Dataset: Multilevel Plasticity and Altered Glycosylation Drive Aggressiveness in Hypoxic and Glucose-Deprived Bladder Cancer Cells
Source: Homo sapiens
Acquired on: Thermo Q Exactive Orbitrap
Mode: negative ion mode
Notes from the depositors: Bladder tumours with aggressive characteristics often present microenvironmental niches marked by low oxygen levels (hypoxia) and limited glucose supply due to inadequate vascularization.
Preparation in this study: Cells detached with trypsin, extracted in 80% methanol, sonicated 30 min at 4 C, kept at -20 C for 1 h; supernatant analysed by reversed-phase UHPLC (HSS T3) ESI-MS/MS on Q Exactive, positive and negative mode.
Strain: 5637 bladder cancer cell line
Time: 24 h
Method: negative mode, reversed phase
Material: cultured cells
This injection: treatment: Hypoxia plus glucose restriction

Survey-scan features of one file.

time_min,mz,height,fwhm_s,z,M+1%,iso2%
11.03,146.015,7.2e4,26,-,-,-
11.03,142.015,7.2e4,14,-,-,-
11.03,323.154,6.4e4,26,-,-,-
11.03,200.859,5.9e4,31,-,-,-
11.03,185.058,4.9e4,49,-,-,-
11.03,728.534,4.6e4,8,-,-,-
11.05,112.989,1.4e5,71,-,-,-
11.05,134.903,1.4e5,37,-,-,-
11.05,258.901,6.6e4,21,-,-,-
11.05,293.141,5.2e4,25,-,-,-
11.05,297.986,4.8e4,38,-,-,-
11.07,574.958,5.6e4,9,-,-,-
11.07,117.924,5.6e4,41,-,-,-
11.07,279.164,4.6e4,13,-,-,-
11.07,378.985,4.3e4,43,-,-,-
11.09,116.935,6.0e4,37,-,-,-
11.09,141.917,5.5e4,31,-,-,-
11.09,152.002,4.9e4,32,-,-,-
11.09,144.964,4.5e4,17,-,-,-
11.09,142.920,4.0e4,9,-,-,-
11.12,248.968,1.2e5,18,-,-,-
11.12,598.518,7.7e4,30,-,-,-
11.12,468.974,5.0e4,5,-,-,-
11.12,191.035,3.6e4,14,-,-,-
11.14,128.996,1.2e5,22,-,-,-
11.14,112.981,9.7e4,30,-,-,-
11.14,136.886,5.4e4,9,-,-,-
11.14,108.990,4.5e4,26,-,-,-
11.14,192.935,4.1e4,9,-,-,-
11.16,163.908,2.6e5,78,-,-,-
11.16,138.889,2.4e5,47,-,-,-
11.16,134.899,1.9e5,42,-,-,-
11.16,327.255,1.9e5,5,-,-,-
11.16,136.898,1.8e5,22,-,-,-
11.16,134.890,1.7e5,19,-,-,-
11.16,317.226,1.6e5,5,-,-,-
11.16,132.031,1.5e5,331,-,-,-
11.16,116.924,5.1e4,9,-,-,-
11.16,146.971,5.0e4,33,-,-,-
11.16,148.026,4.6e4,13,-,-,-
11.16,212.979,4.6e4,29,-,-,-
11.16,116.894,4.5e4,33,-,-,-
11.16,185.082,4.3e4,13,-,-,-
11.16,308.159,4.3e4,38,-,-,-
11.16,136.848,3.8e4,17,-,-,-
11.18,100.933,4.8e5,44,-,-,-
11.18,167.931,3.9e5,63,-,-,-
11.18,125.899,1.5e5,27,-,-,-
11.18,791.522,1.4e5,52,-,-,-
11.18,165.905,1.2e5,82,-,-,-
11.18,807.552,1.0e5,80,1,60,-
11.18,136.991,9.1e4,68,-,-,-
11.18,134.911,6.9e4,21,-,-,-
11.18,164.986,5.2e4,50,-,-,-
11.18,130.943,5.1e4,46,-,-,-
11.18,162.902,4.4e4,55,-,-,-
11.18,348.945,4.0e4,12,-,-,-
11.18,185.033,3.9e4,13,-,-,-
11.18,115.914,3.5e4,23,-,-,-
11.20,129.990,1.5e5,65,-,-,-
11.20,150.030,4.6e4,10,-,-,-
11.20,226.825,3.9e4,10,-,-,-
11.20,146.975,3.8e4,17,-,-,-
11.20,144.985,3.7e4,25,-,-,-
11.22,112.980,1.4e5,67,-,-,-
11.22,299.260,1.4e5,18,-,-,-
11.22,134.901,1.2e5,27,-,-,-
11.22,765.506,6.0e4,134,-,-,-
11.22,116.933,5.8e4,44,-,-,-
11.22,777.548,5.6e4,10,-,-,-
11.22,153.022,3.9e4,9,-,-,-
11.25,191.989,2.1e5,296,-,-,-
11.25,134.885,1.5e5,21,-,-,-
11.25,125.899,1.2e5,23,-,-,-
11.25,768.521,9.4e4,65,-,-,-
11.25,197.012,4.2e4,12,-,-,-
11.25,152.035,3.9e4,29,-,-,-
11.27,162.939,2.2e5,65,-,-,-
11.27,199.014,6.4e4,158,-,-,-
11.27,203.818,5.5e4,60,-,-,-
11.29,393.279,4.0e5,5,-,-,-
11.29,403.307,3.9e5,4,-,-,-
11.29,134.904,1.0e5,18,-,-,-
11.29,180.981,5.2e4,31,-,-,-
11.31,253.076,7.9e4,73,-,-,-
11.31,168.981,4.5e4,17,-,-,-
11.33,84.950,3.5e5,67,-,-,-
11.33,169.928,1.4e5,56,-,-,-
11.33,147.962,6.2e4,59,-,-,-
11.33,78.918,6.1e4,63,-,-,-
11.35,136.898,1.4e5,12,-,-,-
11.35,178.977,7.1e4,59,-,-,-
11.35,702.518,5.4e4,23,-,-,-
11.35,136.882,4.7e4,6,-,-,-
11.38,307.265,2.9e5,10,-,-,-
11.38,327.255,1.7e5,9,-,-,-
11.38,112.978,1.4e5,39,-,-,-
11.38,182.874,1.3e5,36,-,-,-
11.38,194.988,8.3e4,74,-,-,-
11.38,112.954,7.7e4,16,-,-,-
11.38,141.914,7.6e4,27,-,-,-
11.38,152.002,5.4e4,23,-,-,-
11.38,125.920,5.1e4,8,-,-,-
11.38,125.933,4.9e4,34,-,-,-
11.38,112.972,4.8e4,13,-,-,-
11.38,118.049,4.7e4,12,-,-,-
11.38,153.022,4.6e4,9,-,-,-
11.38,297.986,4.5e4,16,-,-,-
11.38,112.014,4.5e4,22,-,-,-
11.38,171.066,4.2e4,13,-,-,-
11.38,215.983,4.0e4,8,-,-,-
11.40,84.990,2.2e5,71,-,-,-
11.40,112.990,1.3e5,44,-,-,-
11.40,186.914,1.1e5,56,-,-,-
11.40,118.022,7.8e4,38,-,-,-
11.40,275.170,5.5e4,23,-,-,-
11.40,93.020,4.5e4,75,-,-,-
11.40,137.024,4.1e4,6,-,-,-
11.40,199.037,3.6e4,10,-,-,-
11.42,269.249,2.4e5,10,-,-,-
11.42,118.899,5.3e4,16,-,-,-
11.44,199.850,1.9e5,47,-,-,-
11.44,146.005,1.7e5,22,-,-,-
11.44,146.002,1.3e5,33,-,-,-
11.44,112.979,1.2e5,33,-,-,-
11.44,112.992,1.2e5,42,-,-,-
11.44,165.935,1.1e5,51,-,-,-
11.44,118.008,9.1e4,34,-,-,-
11.44,118.023,9.0e4,17,-,-,-
11.44,262.829,8.5e4,29,-,-,-
11.44,141.917,8.2e4,27,-,-,-
11.44,308.269,7.2e4,8,-,-,-
11.44,191.021,7.0e4,301,-,-,-
11.44,146.959,5.8e4,59,-,-,-
11.46,118.011,6.1e4,12,-,-,-
11.46,197.808,4.3e4,14,-,-,-
11.48,107.035,1.1e5,56,-,-,-
11.48,128.996,8.4e4,7,-,-,-
11.48,285.993,7.3e4,337,-,-,-
11.48,227.202,4.2e4,13,-,-,-
11.51,201.850,1.4e5,53,-,-,-
11.51,125.924,4.4e4,7,-,-,-
11.53,173.895,5.1e4,35,-,-,-
11.53,228.001,4.5e4,8,-,-,-
11.53,112.936,4.3e4,20,-,-,-
11.55,1034.680,2.3e5,7,1,53,-
11.55,98.948,1.7e5,51,-,-,-
11.55,371.877,1.3e5,33,-,-,-
11.55,188.032,6.4e4,38,-,-,-
11.55,118.000,6.0e4,21,-,-,-
11.55,167.001,5.4e4,31,-,-,-
11.57,160.026,2.1e5,275,-,-,-
11.57,279.164,2.0e5,10,-,-,-
11.57,767.522,1.6e5,57,-,-,-
11.57,141.917,1.1e5,21,-,-,-
11.57,845.569,1.1e5,69,1,58,-
11.57,176.010,9.7e4,43,-,-,-
11.57,871.585,9.5e4,55,-,-,-
11.57,107.955,9.5e4,61,-,-,-
11.57,146.035,9.0e4,29,-,-,-
11.57,180.016,8.9e4,39,-,-,-
11.57,823.575,8.4e4,38,-,-,-
11.57,188.935,7.1e4,64,-,-,-
11.57,73.969,5.9e4,36,-,-,-
11.57,172.026,5.8e4,73,-,-,-
11.59,819.554,4.3e5,61,1,58,-
11.59,162.982,3.1e5,76,-,-,-
11.59,847.585,1.7e5,56,1,48,-
11.59,346.873,1.7e5,79,-,-,-
11.59,223.985,1.5e5,34,-,-,-
11.59,766.517,1.4e5,55,-,-,-
11.59,348.870,1.4e5,76,-,-,-
11.59,276.995,1.0e5,33,-,-,-
11.59,118.018,1.0e5,33,-,-,-
11.59,100.945,9.4e4,33,-,-,-
11.59,137.966,9.3e4,47,-,-,-
11.59,135.019,9.0e4,51,-,-,-
11.59,121.015,8.7e4,215,-,-,-
11.59,114.925,8.5e4,43,-,-,-
11.59,161.021,8.2e4,56,-,-,-
11.59,125.933,7.0e4,8,-,-,-
11.59,239.823,6.9e4,64,-,-,-
11.59,154.984,6.8e4,40,-,-,-
11.59,171.031,6.4e4,21,-,-,-
11.59,212.979,6.0e4,16,-,-,-
11.59,203.033,6.0e4,13,-,-,-
11.59,128.009,5.7e4,17,-,-,-
11.61,793.538,5.0e5,100,1,57,-
11.61,123.019,3.5e5,52,-,-,-
11.61,224.856,3.3e5,33,-,-,-
11.61,176.021,2.8e5,29,-,-,-
11.61,146.000,2.7e5,23,-,-,-
11.61,145.963,2.2e5,14,-,-,-
11.61,125.899,1.5e5,27,-,-,-
11.61,168.989,1.5e5,63,-,-,-
11.61,122.975,1.4e5,82,-,-,-
11.61,151.014,1.2e5,33,-,-,-
11.61,121.981,1.1e5,18,-,-,-
11.61,212.033,1.1e5,48,-,-,-
11.61,188.021,1.0e5,47,-,-,-
11.61,117.981,9.7e4,18,-,-,-
11.61,110.975,8.7e4,57,-,-,-
11.61,175.026,8.5e4,47,-,-,-
11.61,141.878,8.2e4,21,-,-,-
11.61,817.538,7.4e4,59,-,-,-
11.61,155.924,6.9e4,48,-,-,-
11.61,833.569,6.6e4,53,-,-,-
11.61,164.980,6.4e4,13,-,-,-
11.61,171.900,5.2e4,9,-,-,-
11.64,123.934,5.6e5,36,-,-,-
11.64,145.015,5.5e5,35,-,-,-
11.64,136.998,5.2e5,38,-,-,-
11.64,226.998,5.1e5,61,-,-,-
11.64,133.999,5.0e5,24,-,-,-
11.64,112.998,4.5e5,63,-,-,-
11.64,100.925,4.0e5,30,-,-,-
11.64,174.982,3.7e5,20,-,-,-
11.64,200.021,2.8e5,31,-,-,-
11.64,103.920,2.8e5,37,-,-,-
11.64,144.020,2.8e5,23,-,-,-
11.64,369.879,2.6e5,31,-,-,-
11.64,141.020,2.5e5,25,-,-,-
11.64,218.906,2.5e5,14,-,-,-
11.64,196.011,2.4e5,30,-,-,-
11.64,159.031,2.1e5,43,-,-,-
11.64,186.982,1.6e5,22,-,-,-
11.64,291.928,1.5e5,21,-,-,-
11.64,202.977,1.4e5,14,-,-,-
11.64,197.921,1.3e5,16,-,-,-
11.64,867.554,1.3e5,40,1,65,-
11.64,119.001,1.2e5,18,-,-,-
11.64,244.986,1.2e5,67,-,-,-
11.64,152.009,1.0e5,39,-,-,-
11.64,97.930,9.3e4,23,-,-,-
11.64,131.023,7.9e4,56,-,-,-
11.64,155.036,7.8e4,25,-,-,-
11.64,163.025,7.5e4,44,-,-,-
11.64,230.987,7.5e4,61,-,-,-
11.64,255.837,7.5e4,29,-,-,-
11.64,145.051,7.2e4,85,-,-,-
11.64,261.814,7.0e4,48,-,-,-
11.64,184.015,6.7e4,17,-,-,-
11.64,293.786,6.5e4,22,-,-,-
11.64,235.065,6.3e4,10,-,-,-
11.64,156.988,6.3e4,44,-,-,-
11.64,195.922,5.9e4,8,-,-,-
11.64,168.031,5.8e4,10,-,-,-
11.64,207.987,5.6e4,13,-,-,-
11.64,148.025,5.5e4,34,-,-,-
11.64,199.037,5.2e4,12,-,-,-
11.64,238.829,5.1e4,16,-,-,-
11.64,803.564,5.1e4,20,-,-,-
11.66,149.976,5.1e5,14,-,-,-
11.66,117.020,4.8e5,76,-,-,-
11.66,126.904,4.3e5,30,-,-,-
11.66,160.002,4.2e5,29,-,-,-
11.66,119.012,3.8e5,26,-,-,-
11.66,132.020,3.2e5,39,-,-,-
11.66,236.097,3.2e5,21,-,-,-
11.66,85.998,3.0e5,43,-,-,-
11.66,170.010,2.6e5,17,-,-,-
11.66,131.036,2.5e5,310,-,-,-
11.66,186.017,2.3e5,13,-,-,-
11.66,118.992,2.0e5,76,-,-,-
11.66,124.954,2.0e5,51,-,-,-
11.66,131.990,1.7e5,48,-,-,-
11.66,136.001,1.7e5,43,-,-,-
11.66,184.037,1.6e5,109,-,-,-
11.66,191.892,1.6e5,47,-,-,-
11.66,223.865,1.6e5,22,-,-,-
11.66,213.964,1.5e5,25,-,-,-
11.66,158.918,1.5e5,23,-,-,-
11.66,206.989,1.5e5,20,-,-,-
11.66,183.042,1.4e5,23,-,-,-
11.66,160.015,1.4e5,21,-,-,-
11.66,235.996,1.4e5,366,-,-,-
11.66,208.984,1.3e5,23,-,-,-
11.66,893.570,1.3e5,34,1,49,-
11.66,116.025,1.3e5,33,-,-,-
11.66,136.985,1.2e5,25,-,-,-
11.66,183.031,1.2e5,29,-,-,-
11.66,224.060,1.1e5,31,-,-,-
11.66,110.933,1.1e5,16,-,-,-
11.66,101.923,1.1e5,22,-,-,-
11.66,158.987,1.1e5,33,-,-,-
11.66,197.033,1.1e5,17,-,-,-
11.66,160.996,1.1e5,18,-,-,-
11.66,180.989,1.1e5,55,-,-,-
11.66,177.016,9.5e4,52,-,-,-
11.66,779.557,9.5e4,36,-,-,-
11.66,849.598,8.8e4,51,-,-,-
11.66,102.923,8.7e4,35,-,-,-
11.66,151.051,8.5e4,51,-,-,-
11.66,215.983,8.5e4,23,-,-,-
11.66,252.974,8.4e4,22,-,-,-
11.66,156.991,8.0e4,30,-,-,-
11.66,137.994,7.7e4,36,-,-,-
11.66,80.916,7.7e4,44,-,-,-
11.66,101.982,7.6e4,56,-,-,-
11.66,131.915,7.3e4,17,-,-,-
11.66,233.033,7.3e4,46,-,-,-
11.66,157.026,7.2e4,23,-,-,-
11.66,195.070,7.1e4,34,-,-,-
11.66,251.009,6.9e4,23,-,-,-
11.66,101.922,6.8e4,40,-,-,-
11.66,294.983,6.8e4,225,-,-,-
11.66,168.020,6.4e4,18,-,-,-
11.66,222.006,6.2e4,10,-,-,-
11.66,119.024,6.2e4,68,-,-,-
11.66,256.986,6.1e4,10,-,-,-
11.66,268.984,6.0e4,8,-,-,-
11.66,855.588,5.4e4,16,-,-,-
11.66,203.021,5.2e4,9,-,-,-
11.66,195.032,4.5e4,16,-,-,-
11.68,190.884,5.0e5,251,-,-,-
11.68,251.096,4.8e5,18,-,-,-
11.68,222.856,4.1e5,31,-,-,-
11.68,209.085,3.3e5,13,-,-,-
11.68,308.979,3.0e5,16,-,-,-
11.68,268.051,2.8e5,17,-,-,-
11.68,252.073,2.5e5,17,-,-,-
11.68,258.982,2.3e5,17,-,-,-
11.68,211.988,2.1e5,30,-,-,-
11.68,161.010,2.0e5,47,-,-,-
11.68,85.003,1.8e5,65,-,-,-
11.68,219.984,1.5e5,16,-,-,-
11.68,249.971,1.5e5,26,-,-,-
11.68,426.969,1.4e5,17,-,-,-
11.68,133.015,1.4e5,48,-,-,-
11.68,274.977,1.3e5,13,-,-,-
11.68,115.944,1.1e5,30,-,-,-
11.68,248.985,1.1e5,36,-,-,-
11.68,336.974,1.1e5,20,-,-,-
11.68,194.011,1.0e5,14,-,-,-
11.68,194.022,9.7e4,12,-,-,-
11.68,189.005,9.6e4,9,-,-,-
11.68,197.008,9.6e4,13,-,-,-
11.68,192.031,8.5e4,8,-,-,-
11.68,202.037,8.2e4,36,-,-,-
11.68,163.003,7.8e4,42,-,-,-
11.68,209.022,7.8e4,36,-,-,-
11.68,249.080,7.7e4,21,-,-,-
11.68,291.786,7.7e4,26,-,-,-
11.68,218.986,7.7e4,55,-,-,-
11.68,147.997,7.7e4,46,-,-,-
11.68,173.010,7.3e4,23,-,-,-
11.68,272.801,7.2e4,16,-,-,-
11.68,270.801,7.1e4,23,-,-,-
11.68,373.097,6.3e4,6,-,-,-
11.68,226.825,6.2e4,27,-,-,-
11.68,185.010,5.9e4,26,-,-,-
11.68,148.998,5.6e4,12,-,-,-
11.68,196.026,5.4e4,12,-,-,-
11.70,123.973,2.3e5,23,-,-,-
11.70,223.101,1.7e5,14,-,-,-
11.70,141.928,9.7e4,52,-,-,-
11.70,145.026,8.9e4,307,-,-,-
11.70,203.846,7.2e4,65,-,-,-
11.70,315.983,6.6e4,5,-,-,-
11.70,151.006,6.2e4,52,-,-,-
11.70,209.033,5.4e4,22,-,-,-
11.72,351.186,5.5e5,17,1,19,-
11.72,347.991,1.6e5,16,-,-,-
11.72,107.919,1.2e5,40,-,-,-
11.72,237.117,7.3e4,9,-,-,-
11.72,818.546,6.1e4,27,-,-,-
11.72,337.170,6.0e4,16,-,-,-
11.72,200.033,6.0e4,147,-,-,-
11.74,307.156,3.7e5,18,-,-,-
11.74,295.265,2.1e5,9,-,-,-
11.74,128.996,1.2e5,14,-,-,-
11.74,228.086,9.7e4,16,-,-,-
11.74,280.983,8.8e4,17,-,-,-
11.74,293.141,8.6e4,26,-,-,-
11.74,251.133,8.0e4,14,-,-,-
11.74,164.961,6.4e4,13,-,-,-
11.74,101.947,6.1e4,13,-,-,-
11.74,337.206,5.2e4,17,-,-,-
11.74,141.941,4.5e4,13,-,-,-
11.77,333.281,2.6e5,9,-,-,-
11.77,134.899,9.6e4,28,-,-,-
11.77,259.814,7.3e4,40,-,-,-
11.77,203.818,5.6e4,16,-,-,-
11.77,150.030,4.7e4,13,-,-,-
11.79,157.900,2.8e5,74,-,-,-
11.79,134.936,6.0e4,8,-,-,-
11.81,792.533,1.3e5,70,-,-,-
11.81,323.154,9.8e4,25,-,-,-
11.81,180.981,8.3e4,32,-,-,-
11.81,202.952,7.3e4,69,-,-,-
11.83,115.003,3.2e5,102,-,-,-
11.83,220.963,2.8e5,27,-,-,-
11.83,129.019,2.3e5,115,-,-,-
11.83,200.955,1.6e5,29,-,-,-
11.83,80.974,8.8e4,236,-,-,-
11.83,168.981,7.3e4,119,-,-,-
11.83,249.153,7.2e4,18,-,-,-
11.83,116.933,7.1e4,7,-,-,-
11.83,153.868,6.9e4,16,-,-,-
11.83,116.923,6.4e4,37,-,-,-
